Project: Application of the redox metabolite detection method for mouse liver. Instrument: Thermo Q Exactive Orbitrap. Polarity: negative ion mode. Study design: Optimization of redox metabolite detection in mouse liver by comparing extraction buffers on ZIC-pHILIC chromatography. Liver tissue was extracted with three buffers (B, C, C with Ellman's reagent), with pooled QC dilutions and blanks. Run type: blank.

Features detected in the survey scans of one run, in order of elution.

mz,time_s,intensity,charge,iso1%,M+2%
256.916,1210,1.5e4,-,-,-
116.072,1210,1.4e4,-,-,-
424.829,1210,1.4e4,-,-,-
234.957,1210,1.1e4,-,-,-
162.093,1211,1.8e4,-,-,-
141.056,1211,1.6e4,-,-,-
163.077,1211,1.5e4,-,-,-
173.118,1211,1.4e4,-,-,-
269.212,1211,1.3e4,-,-,-
372.067,1211,1.3e4,-,-,-
160.062,1211,1.2e4,-,-,-
258.921,1213,2.0e4,-,-,-
221.182,1213,1.9e4,-,-,-
220.936,1213,1.5e4,-,-,-
192.103,1213,1.2e4,-,-,-
134.973,1213,1.2e4,-,-,-
312.172,1214,1.8e4,-,-,-
94.030,1214,1.4e4,-,-,-
302.897,1214,1.3e4,-,-,-
249.171,1216,1.3e4,-,-,-
460.843,1216,1.3e4,-,-,-
139.015,1216,1.3e4,-,-,-
166.066,1216,1.2e4,-,-,-
201.113,1217,2.2e4,-,-,-
145.087,1217,1.8e4,-,-,-
130.051,1217,1.8e4,-,-,-
74.025,1217,1.6e4,-,-,-
143.035,1217,1.4e4,-,-,-
247.170,1217,1.3e4,-,-,-
356.875,1217,1.2e4,-,-,-
159.103,1219,1.8e4,-,-,-
362.855,1219,1.3e4,-,-,-
156.952,1219,1.2e4,-,-,-
224.028,1219,1.2e4,-,-,-
96.009,1220,1.9e4,-,-,-
242.221,1220,1.3e4,-,-,-
72.970,1220,1.1e4,-,-,-
221.155,1222,1.6e4,-,-,-
488.829,1222,1.2e4,-,-,-
323.874,1223,1.9e4,-,-,-
267.233,1223,1.5e4,-,-,-
233.191,1223,1.5e4,-,-,-
123.009,1223,1.4e4,-,-,-
255.901,1225,1.9e4,-,-,-
416.854,1225,1.7e4,-,-,-
225.186,1225,1.7e4,-,-,-
199.134,1225,1.5e4,-,-,-
396.852,1225,1.2e4,-,-,-
221.182,1226,2.3e4,-,-,-
166.015,1226,2.0e4,-,-,-
151.077,1226,1.9e4,-,-,-
97.030,1226,1.8e4,-,-,-
178.934,1226,1.7e4,-,-,-
232.950,1226,1.7e4,-,-,-
113.036,1226,1.6e4,-,-,-
133.066,1226,1.6e4,-,-,-
165.997,1226,1.5e4,-,-,-
143.035,1226,1.4e4,-,-,-
123.045,1226,1.3e4,-,-,-
265.164,1226,1.3e4,-,-,-
410.825,1226,1.3e4,-,-,-
256.916,1226,1.2e4,-,-,-
94.030,1226,1.1e4,-,-,-
211.134,1228,1.6e4,-,-,-
220.936,1228,1.6e4,-,-,-
311.891,1228,1.5e4,-,-,-
201.077,1228,1.3e4,-,-,-
343.871,1228,1.3e4,-,-,-
86.025,1228,1.3e4,-,-,-
342.873,1228,1.2e4,-,-,-
90.028,1228,1.2e4,-,-,-
83.014,1229,1.8e4,-,-,-
115.004,1229,1.6e4,-,-,-
105.056,1229,1.6e4,-,-,-
450.818,1229,1.5e4,-,-,-
207.139,1229,1.5e4,-,-,-
166.044,1229,1.2e4,-,-,-
169.098,1231,2.1e4,-,-,-
368.871,1231,1.8e4,-,-,-
149.061,1231,1.2e4,-,-,-
299.888,1232,1.9e4,-,-,-
194.940,1232,1.8e4,-,-,-
96.988,1232,1.6e4,-,-,-
326.852,1232,1.4e4,-,-,-
414.846,1232,1.4e4,-,-,-
280.905,1232,1.2e4,-,-,-
118.927,1234,1.9e4,-,-,-
125.097,1234,1.5e4,-,-,-
315.058,1234,1.2e4,-,-,-
364.874,1234,1.1e4,-,-,-
296.883,1234,1.1e4,-,-,-
167.038,1235,1.6e4,-,-,-
174.955,1235,1.6e4,-,-,-
238.128,1235,1.4e4,-,-,-
280.207,1235,1.4e4,-,-,-
300.904,1235,1.2e4,-,-,-
223.076,1235,1.1e4,-,-,-
163.040,1237,1.3e4,-,-,-
163.077,1237,1.2e4,-,-,-
182.010,1238,1.5e4,-,-,-
159.103,1238,1.4e4,-,-,-
416.854,1238,1.4e4,-,-,-
119.035,1238,1.4e4,-,-,-
153.056,1238,1.2e4,-,-,-
166.023,1240,1.9e4,-,-,-
96.985,1240,1.7e4,-,-,-
212.075,1240,1.5e4,-,-,-
259.984,1240,1.4e4,-,-,-
253.145,1240,1.2e4,-,-,-
406.881,1240,1.2e4,-,-,-
108.046,1241,1.8e4,-,-,-
199.134,1241,1.6e4,-,-,-
123.045,1241,1.5e4,-,-,-
156.952,1241,1.4e4,-,-,-
116.072,1241,1.4e4,-,-,-
160.062,1241,1.3e4,-,-,-
166.051,1241,1.2e4,-,-,-
170.997,1241,1.1e4,-,-,-
344.878,1243,1.2e4,-,-,-
280.905,1243,1.5e4,-,-,-
74.025,1243,1.5e4,-,-,-
418.866,1244,1.2e4,-,-,-
340.203,1244,1.4e4,-,-,-
113.036,1244,1.2e4,-,-,-
207.139,1246,1.4e4,-,-,-
97.030,1246,1.4e4,-,-,-
428.825,1246,1.3e4,-,-,-
240.059,1246,1.1e4,-,-,-
166.015,1246,1.1e4,-,-,-
201.077,1246,1.1e4,-,-,-
170.082,1247,1.6e4,-,-,-
213.150,1247,1.4e4,-,-,-
307.989,1247,1.2e4,-,-,-
236.174,1247,1.2e4,-,-,-
410.837,1247,1.2e4,-,-,-
83.014,1247,1.2e4,-,-,-
221.182,1249,2.1e4,-,-,-
130.095,1249,1.2e4,-,-,-
156.908,1250,1.9e4,-,-,-
328.888,1250,1.7e4,-,-,-
227.129,1250,1.2e4,-,-,-
284.268,1250,1.2e4,-,-,-
165.997,1252,1.5e4,-,-,-
323.874,1252,1.3e4,-,-,-
153.031,1252,1.3e4,-,-,-
121.066,1252,1.2e4,-,-,-
258.921,1253,1.8e4,-,-,-
249.171,1253,1.4e4,-,-,-
221.155,1255,1.3e4,-,-,-
450.817,1256,1.8e4,-,-,-
96.985,1256,1.8e4,-,-,-
310.886,1256,1.2e4,-,-,-
368.871,1256,1.1e4,-,-,-
274.880,1258,1.5e4,-,-,-
